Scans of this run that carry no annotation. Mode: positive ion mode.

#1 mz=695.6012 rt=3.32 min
Ion m/z      rel_int
-------------------------
217.017      76
350.309      55
351.306      1000
411.046      100
695.593      282

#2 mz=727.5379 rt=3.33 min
Ion m/z      rel_int
-------------------------
309.211      142
323.226      219
341.237      63
383.253      177
443.270      175
607.494      264
667.514      1000
727.539      99

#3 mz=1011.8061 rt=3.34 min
Ion m/z      rel_int
-------------------------
667.515      1000
727.551      87
951.780      152
1011.803     561

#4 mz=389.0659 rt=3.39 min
Ion m/z      rel_int
-------------------------
116.967      285
195.035      1000
371.052      213
389.067      88

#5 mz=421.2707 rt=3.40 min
Ion m/z      rel_int
-------------------------
154.930      41
157.012      83
169.014      86
169.024      569
177.107      308
185.087      135
186.077      45
195.034      185
198.960      140
257.004      159
273.102      274
275.011      165
314.004      176
323.218      60
386.332      130
404.238      514
421.267      1000

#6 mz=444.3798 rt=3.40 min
Ion m/z      rel_int
-------------------------
59.063       662
250.177      35
323.222      51
324.228      123
384.235      36
444.377      1000

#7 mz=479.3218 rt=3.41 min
Ion m/z      rel_int
-------------------------
59.063       145
116.968      102
195.038      322
197.036      13
252.940      30
285.138      32
323.219      175
323.234      34
479.320      1000

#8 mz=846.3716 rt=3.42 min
Ion m/z      rel_int
-------------------------
133.064      61
184.074      41
263.128      110
551.209      44
551.229      178
561.193      80
623.168      63
695.263      99
695.285      126
829.288      54
829.344      927
846.370      1000

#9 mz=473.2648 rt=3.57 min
Ion m/z      rel_int
-------------------------
59.062       132
116.967      38
195.035      141
279.088      69
279.106      34
353.022      23
353.210      45
473.263      1000

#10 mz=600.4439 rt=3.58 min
Ion m/z      rel_int
-------------------------
101.061      15
119.086      19
133.066      22
177.090      324
415.233      101
462.990      19
532.278      20
565.489      15
565.520      15
583.378      21
598.542      21
600.442      1000

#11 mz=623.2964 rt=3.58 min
Ion m/z      rel_int
-------------------------
59.064       142
195.038      7
623.304      1000

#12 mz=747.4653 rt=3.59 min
Ion m/z      rel_int
-------------------------
163.112      48
177.090      134
248.102      48
276.094      125
294.114      44
382.138      60
400.144      44
438.203      94
456.217      62
506.192      606
544.229      121
548.309      128
553.258      103
562.253      293
600.305      89
618.313      1000
674.381      469
730.423      85
730.459      126
747.466      595

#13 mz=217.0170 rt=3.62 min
Ion m/z      rel_int
-------------------------
55.058       36
83.052       41
89.069       9
98.977       51
99.043       9
101.061      7
111.045      107
113.059      7
113.066      7
115.965      25
118.088      7
127.072      17
129.071      8
133.974      18
134.964      13
142.070      11
143.969      14
148.958      8
155.070      151
157.017      21
157.973      16
158.011      22
171.113      12
173.080      138
175.000      27
175.985      61
199.097      21
217.018      1000

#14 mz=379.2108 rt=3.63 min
Ion m/z      rel_int
-------------------------
76.043       84
109.099      83
123.116      75
149.023      205
154.933      115
195.035      85
196.943      44
196.953      59
214.955      379
215.177      62
217.016      121
232.963      61
250.089      66
251.200      306
256.968      94
256.998      67
258.947      98
258.964      142
260.961      54
274.977      42
276.973      56
308.221      310
319.008      45
324.906      45
326.233      941
344.243      409
361.221      48
362.254      1000

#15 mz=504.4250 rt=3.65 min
Ion m/z      rel_int
-------------------------
165.091      56
195.037      286
424.359      53
428.364      1000
446.375      500
469.353      54
504.430      368

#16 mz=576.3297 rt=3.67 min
Ion m/z      rel_int
-------------------------
119.085      281
133.066      91
263.131      48
397.199      118
411.180      49
531.271      1000
559.467      51
576.332      717

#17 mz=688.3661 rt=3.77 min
Ion m/z      rel_int
-------------------------
105.069      99
129.053      90
247.096      42
271.139      26
285.164      79
341.314      40
359.321      30
391.196      42
391.279      95
405.169      22
411.191      43
415.235      33
431.201      22
431.227      225
483.176      47
511.260      100
549.256      160
549.286      78
551.276      314
551.300      154
671.334      527
671.378      76
688.368      1000

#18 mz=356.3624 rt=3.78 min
Ion m/z      rel_int
-------------------------
59.063       1000
253.148      112
298.304      83
298.330      61
356.359      490

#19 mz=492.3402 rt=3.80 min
Ion m/z      rel_int
-------------------------
116.968      102
195.035      975
251.047      452
307.109      250
363.166      1000
363.193      130
419.216      105
419.230      102
419.250      245
419.276      70
457.332      256
475.291      982

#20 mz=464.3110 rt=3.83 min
Ion m/z      rel_int
-------------------------
165.089      192
181.022      133
343.011      46
423.304      59
429.373      51
431.086      75
447.215      48
447.285      1000
464.309      347

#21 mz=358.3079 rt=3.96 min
Ion m/z      rel_int
-------------------------
152.059      47
229.038      46
256.964      90
341.091      1000
341.262      43
358.304      789

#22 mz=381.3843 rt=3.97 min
Ion m/z      rel_int
-------------------------
57.072       87
59.064       177
59.070       133
109.098      316
149.020      211
154.935      215
172.947      454
195.033      342
196.120      403
196.985      323
200.971      327
214.955      422
214.988      169
218.988      170
239.001      178
258.956      278
258.989      463
260.959      1000
261.029      93
276.981      96
320.998      206
321.085      309
321.216      206
336.326      211
363.263      439
364.253      220
364.325      769

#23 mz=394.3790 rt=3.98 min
Ion m/z      rel_int
-------------------------
59.062       1000
89.061       75
133.087      81
149.023      49
150.026      55
195.034      80
195.123      371
232.981      203
250.995      41
271.936      42
293.002      194
311.012      59
359.266      73
377.264      171
377.331      307
394.378      419

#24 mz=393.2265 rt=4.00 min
Ion m/z      rel_int
-------------------------
59.059       83
71.085       78
116.972      83
149.021      1000
150.026      542
151.024      85
151.033      392
167.032      169
168.031      100
193.118      86
195.036      166
261.149      304
265.190      94
272.953      127
279.150      103
280.155      129
281.181      103
292.937      79
310.969      142
332.947      281
340.214      142
358.223      146
375.339      89
376.196      89
376.258      164
376.267      149
376.344      269
393.229      366

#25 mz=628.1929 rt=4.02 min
Ion m/z      rel_int
-------------------------
207.030      47
223.064      230
266.997      159
281.051      231
297.082      84
341.017      149
355.070      864
359.022      41
371.099      1000
389.109      44
429.086      146
445.118      225
593.150      57
611.163      107
611.317      52
628.191      597

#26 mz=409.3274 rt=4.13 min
Ion m/z      rel_int
-------------------------
149.023      1000
150.026      482
167.033      144
168.035      73
279.159      53
280.162      93
392.287      653
409.328      198

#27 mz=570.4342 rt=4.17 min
Ion m/z      rel_int
-------------------------
133.064      50
177.090      504
371.205      143
489.462      33
517.464      24
570.437      1000

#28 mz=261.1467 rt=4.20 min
Ion m/z      rel_int
-------------------------
98.974       1000
99.980       604
158.995      375
160.003      111
160.036      55
178.053      59
219.053      130

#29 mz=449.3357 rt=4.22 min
Ion m/z      rel_int
-------------------------
59.063       1000
449.333      864

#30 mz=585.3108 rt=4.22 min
Ion m/z      rel_int
-------------------------
116.968      101
195.036      1000
585.314      254

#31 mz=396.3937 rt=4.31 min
Ion m/z      rel_int
-------------------------
59.063       1000
71.088       53
101.061      151
113.135      68
149.022      596
249.076      82
261.150      43
379.208      221
379.228      149
396.392      449

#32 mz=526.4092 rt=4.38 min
Ion m/z      rel_int
-------------------------
89.058       33
133.064      73
133.086      94
177.090      699
327.190      358
449.115      37
526.411      1000

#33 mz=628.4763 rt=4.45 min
Ion m/z      rel_int
-------------------------
101.059      19
119.085      32
133.064      21
177.090      233
195.037      18
207.030      13
223.062      70
267.000      42
281.050      15
297.080      22
331.291      13
341.015      17
355.069      146
359.206      12
371.101      100
415.238      56
429.083      17
445.116      21
453.357      16
569.345      15
587.382      25
587.432      11
593.139      18
609.472      11
611.432      267
611.486      32
628.475      1000

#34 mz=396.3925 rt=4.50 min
Ion m/z      rel_int
-------------------------
59.063       1000
101.059      92
149.023      383
261.148      46
379.210      198
396.391      352

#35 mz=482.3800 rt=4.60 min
Ion m/z      rel_int
-------------------------
89.060       93
133.063      71
133.086      86
177.092      1000
225.056      79
227.205      53
283.151      217
283.172      430
422.325      54
422.342      54
441.296      93
441.323      56
465.346      190
465.375      95
465.386      63

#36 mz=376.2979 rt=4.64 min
Ion m/z      rel_int
-------------------------
83.085       13
97.105       58
135.076      34
182.183      39
256.959      70
267.271      143
274.947      48
316.000      78
341.170      54
341.299      81
341.322      54
359.316      332
376.297      1000

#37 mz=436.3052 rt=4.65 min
Ion m/z      rel_int
-------------------------
71.094       75
98.978       44
147.117      46
149.022      198
273.209      42
275.158      63
275.169      53
279.155      64
363.111      60
374.268      213
376.285      288
391.290      44
394.307      101
419.161      1000
419.202      78
419.309      271
419.378      78
436.309      650

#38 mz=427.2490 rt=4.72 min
Ion m/z      rel_int
-------------------------
59.061       28
101.060      16
164.984      127
179.001      141
180.979      21
194.984      11
194.997      69
247.057      78
261.079      25
263.065      25
265.068      17
329.150      52
410.272      32
427.246      1000

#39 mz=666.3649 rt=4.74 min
Ion m/z      rel_int
-------------------------
509.180      127
565.238      73
621.306      1000
666.364      970

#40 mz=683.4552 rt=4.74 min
Ion m/z      rel_int
-------------------------
59.063       168
195.029      43
271.213      25
455.128      65
510.185      242
622.305      229
623.310      407
623.338      57
623.426      38
666.346      79
683.458      1000

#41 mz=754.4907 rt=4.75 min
Ion m/z      rel_int
-------------------------
59.062       188
134.068      60
338.337      181
417.159      701
430.372      52
621.313      191
671.156      129
681.193      135
694.372      164
698.175      262
737.245      1000
754.481      54

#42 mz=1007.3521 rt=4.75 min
Ion m/z      rel_int
-------------------------
387.188      25
479.071      76
895.224      517
951.287      331
1007.350     1000

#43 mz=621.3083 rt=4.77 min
Ion m/z      rel_int
-------------------------
215.143      34
223.052      112
271.205      80
279.114      115
335.177      116
397.059      37
433.152      50
453.121      185
509.183      554
565.245      358
621.305      1000

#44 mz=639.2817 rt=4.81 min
Ion m/z      rel_int
-------------------------
223.052      70
224.055      56
271.206      57
272.210      67
279.114      85
280.118      67
335.177      96
336.181      112
453.121      99
454.125      123
509.183      229
510.186      314
565.245      129
566.247      406
621.307      142
622.309      1000
623.944      48

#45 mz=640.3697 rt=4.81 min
Ion m/z      rel_int
-------------------------
336.179      44
454.124      59
455.127      69
510.186      178
511.189      301
566.249      85
567.250      294
622.310      73
623.311      1000

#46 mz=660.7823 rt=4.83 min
Ion m/z      rel_int
-------------------------
184.071      470
643.463      106
652.268      1000
658.132      53

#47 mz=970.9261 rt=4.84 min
Ion m/z      rel_int
-------------------------
350.335      63
509.176      59
565.251      52
621.306      1000
622.312      197
638.329      236
639.354      67
660.385      214
660.889      96
683.223      118
684.227      99
950.450      95
970.920      118

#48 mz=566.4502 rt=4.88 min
Ion m/z      rel_int
-------------------------
104.108      50
184.074      23
223.051      77
224.055      42
272.208      21
279.114      36
280.117      40
336.179      27
453.120      38
454.124      100
509.183      76
510.186      455
566.448      1000

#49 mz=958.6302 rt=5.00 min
Ion m/z      rel_int
-------------------------
338.341      137
509.187      88
565.250      102
621.309      1000
958.635      584

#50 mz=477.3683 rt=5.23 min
Ion m/z      rel_int
-------------------------
59.062       176
116.965      44
215.141      60
271.201      202
279.106      136
279.122      136
287.028      46
305.026      107
305.040      202
335.173      503
361.091      259
417.155      1000
417.178      56
477.368      357

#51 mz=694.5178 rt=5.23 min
Ion m/z      rel_int
-------------------------
184.066      44
346.013      20
458.421      62
474.452      24
474.465      24
474.484      16
492.473      40
492.491      8
579.522      151
579.551      9
629.305      9
654.401      28
664.980      79
677.422      19
694.513      1000

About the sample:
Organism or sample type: Homo sapiens
Time: 3 months
Clinical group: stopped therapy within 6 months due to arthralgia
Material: serum
Treatment: aromatase inhibitor therapy
Method: positive mode
Dataset: Metabolomics Workbench ST000695 - GNPS - Pilot metabolomics study of aromatase inhibitor associated arthralgias
